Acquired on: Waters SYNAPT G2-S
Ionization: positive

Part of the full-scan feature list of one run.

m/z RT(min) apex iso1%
841.6639 15.70 2.4e3 52
429.0877 15.70 2.2e3 -
815.6496 15.70 2.2e3 45
342.0174 15.70 1.8e3 -
827.6483 15.70 1.4e3 52
343.0157 15.70 1.3e3 38
847.7498 15.70 1.3e3 -
415.0361 15.76 5.6e3 41
266.9991 15.76 3.1e3 -
829.6666 15.76 2.9e3 37
794.7205 15.76 2.6e3 62
808.7355 15.76 2.5e3 76
357.0676 15.76 2.5e3 -
803.6500 15.76 2.4e3 63
268.9782 15.76 2.3e3 -
768.7060 15.76 2.2e3 39
835.7541 15.76 2.1e3 -
789.6347 15.76 2.1e3 30
834.7526 15.76 1.8e3 -
830.6670 15.76 1.4e3 -
846.7543 15.76 1.4e3 59
796.7361 15.84 4.7e3 58
822.7522 15.84 4.6e3 63
817.6656 15.84 4.2e3 41
848.7662 15.84 3.8e3 83
356.0702 15.84 3.7e3 -
843.6807 15.84 3.6e3 57
836.7604 15.84 3.5e3 40
782.7217 15.84 2.6e3 37
283.0483 15.84 1.7e3 -
341.0176 15.90 4.9e3 -
831.6809 15.90 4.5e3 40
848.7723 15.90 3.4e3 -
837.7705 15.90 3.1e3 44
801.6904 15.90 1.4e3 43
810.7503 15.98 4.4e3 62
836.7703 15.98 2.2e3 -
551.5017 15.98 1.6e3 35
324.9861 15.98 1.6e3 -
829.7249 15.98 1.3e3 70
824.7663 16.04 5.8e3 53
845.6963 16.04 4.4e3 50
326.9658 16.11 3.6e3 31
207.0325 16.17 2.9e3 -
503.1068 16.17 1.6e3 -
355.0696 16.31 1.1e4 -
297.0458 16.31 2.0e3 -
810.7586 16.31 1.3e3 -
550.6271 16.37 5.4e3 45
522.5956 16.37 1.2e3 38
357.0123 16.51 2.2e3 -
751.2346 16.51 1.5e3 -
519.1384 16.51 1.2e3 -
536.1641 16.65 5.4e3 -
613.1810 16.70 4.5e3 -
221.0845 16.70 1.8e3 -
195.1572 16.92 1.3e3 -
538.1620 17.06 2.3e3 -
610.1827 17.12 2.4e4 -
689.1976 17.26 2.0e3 -
762.2169 17.32 7.0e3 -
133.0864 17.40 1.7e3 -
611.1834 17.45 1.3e4 -
209.1650 17.45 1.8e3 -
758.2196 17.53 5.4e4 68
684.2012 17.53 5.3e4 64
612.1813 17.53 1.1e4 -
763.2157 17.53 2.9e3 33
237.1961 17.53 1.2e3 -
214.2530 17.65 1.4e3 -
537.1646 17.79 3.0e3 -
308.1852 17.87 2.2e3 -
327.2008 18.12 1.4e3 -
124.0873 18.20 1.4e3 -
371.0643 18.26 1.8e3 -
614.1795 18.34 1.9e3 28
688.1982 18.54 5.1e3 -
209.1650 18.54 1.3e3 -
751.2294 18.60 2.7e3 -
664.4555 18.68 1.4e3 -
804.2427 19.62 1.4e3 -
726.2263 20.29 1.9e3 -
727.2253 20.29 1.8e3 -
153.0907 20.56 1.6e3 -
725.2271 20.62 3.0e3 -
751.2193 21.09 1.3e3 -
331.2089 23.26 1.3e3 -
176.8753 23.67 1.8e3 -
803.2530 24.26 1.3e3 -
